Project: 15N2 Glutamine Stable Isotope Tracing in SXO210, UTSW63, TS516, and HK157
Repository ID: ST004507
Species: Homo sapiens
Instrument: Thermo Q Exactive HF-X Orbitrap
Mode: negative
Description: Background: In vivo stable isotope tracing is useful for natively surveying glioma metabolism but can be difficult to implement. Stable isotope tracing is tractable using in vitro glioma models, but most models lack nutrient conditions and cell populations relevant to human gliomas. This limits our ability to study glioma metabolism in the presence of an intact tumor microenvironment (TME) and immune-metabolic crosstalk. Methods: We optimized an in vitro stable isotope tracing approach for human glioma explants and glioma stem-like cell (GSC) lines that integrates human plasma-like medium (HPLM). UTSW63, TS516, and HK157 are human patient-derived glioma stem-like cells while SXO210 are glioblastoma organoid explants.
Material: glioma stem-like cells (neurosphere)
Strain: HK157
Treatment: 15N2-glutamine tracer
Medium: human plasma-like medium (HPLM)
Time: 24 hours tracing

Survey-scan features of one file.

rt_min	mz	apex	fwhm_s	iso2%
7.79	181.966	3.3e6	7	-
7.79	210.931	3.2e6	9	-
7.79	79.957	3.0e6	7	-
7.79	129.994	2.2e6	10	-
7.79	252.941	1.2e6	9	-
7.79	249.022	1.0e6	6	-
7.81	145.061	8.1e7	9	-
7.81	215.032	2.4e7	7	33
7.81	96.970	4.6e6	8	-
7.81	271.004	3.7e6	6	-
7.81	128.035	2.5e6	10	-
7.81	314.057	2.0e6	6	-
7.81	181.038	1.5e6	7	-
7.81	98.967	1.4e6	6	-
7.81	377.085	1.2e6	8	31
7.81	403.095	1.1e6	5	-
7.81	286.978	1.0e6	6	-
7.81	223.037	9.9e5	220	-
7.81	183.963	9.4e5	7	-
7.82	229.047	3.2e6	6	-
7.82	316.054	1.6e6	6	-
7.82	130.957	1.4e6	5	-
7.84	540.053	1.7e6	10	-
7.84	145.093	9.5e5	5	-
7.86	127.051	3.3e6	6	-
7.88	94.925	1.6e6	7	-
7.90	168.989	9.7e6	6	-
7.90	155.001	3.9e6	18	-
7.90	203.020	2.2e6	8	31
7.90	172.957	1.1e6	6	-
7.90	313.113	8.5e5	6	-
7.92	141.017	2.9e6	27	-
7.92	94.980	2.0e6	8	-
7.94	145.062	1.5e7	5	-
7.94	73.029	1.3e6	15	-
7.96	131.046	4.3e6	3	-
7.98	101.061	1.8e6	12	-
7.98	73.029	1.5e6	3	-
7.98	92.928	1.1e6	6	-
7.98	74.025	1.0e6	3	-
8.00	189.004	1.0e6	7	-
8.02	131.046	7.2e6	7	1
8.04	168.989	1.2e7	8	-
8.04	74.025	4.7e6	3	-
8.06	208.934	2.6e6	17	-
8.06	172.958	2.3e6	12	-
8.06	73.029	1.4e6	10	-
8.07	74.025	5.3e6	6	-
8.07	104.035	1.0e6	3	-
8.09	165.019	3.7e6	10	-
8.09	155.001	2.8e6	22	-
8.11	229.048	2.7e6	5	-
8.11	136.015	1.6e6	8	-
8.11	169.015	1.5e6	8	-
8.11	78.959	1.4e6	6	-
8.13	168.989	1.1e7	6	-
8.13	104.035	6.1e6	8	-
8.13	242.080	3.9e6	8	-
8.13	168.043	3.6e6	8	-
8.13	214.048	3.1e6	8	-
8.15	306.076	5.3e7	8	4
8.15	272.088	2.3e6	8	-
8.15	101.061	2.0e6	18	-
8.17	104.035	6.7e6	5	-
8.17	328.058	3.1e6	11	4
8.17	94.980	2.0e6	31	-
8.17	128.035	2.0e6	5	-
8.17	344.032	1.3e6	10	7
8.19	229.048	2.6e6	5	-
8.19	102.056	1.6e6	3	-
8.21	131.082	8.2e5	8	-
8.23	168.027	1.5e6	3	-
8.25	136.015	1.4e6	7	-
8.27	146.045	1.2e8	6	1
8.27	152.002	2.9e6	6	3
8.27	229.048	2.5e6	7	-
8.27	88.040	1.5e6	9	-
8.28	168.989	1.2e7	18	-
8.28	102.056	1.0e7	7	-
8.28	128.035	9.4e6	8	-
8.28	315.081	4.3e6	7	2
8.28	168.028	2.4e6	7	-
8.28	169.015	1.6e6	13	-
8.28	337.063	1.6e6	7	-
8.28	353.037	1.4e6	7	7
8.28	375.018	1.3e6	7	5
8.28	331.055	1.2e6	6	6
8.28	359.045	8.9e5	7	-
8.28	132.030	8.0e5	3	-
8.30	171.041	1.7e6	8	-
8.32	146.014	8.2e5	9	-
8.34	132.030	1.2e7	3	-
8.36	165.019	4.3e6	17	-
8.38	88.040	3.7e6	5	-
8.40	212.021	8.5e5	57	-
8.42	287.049	1.6e6	6	-
8.42	154.012	9.3e5	7	-
8.44	132.030	4.3e7	6	1
8.44	136.015	1.3e6	29	-
8.48	73.029	1.6e6	10	-
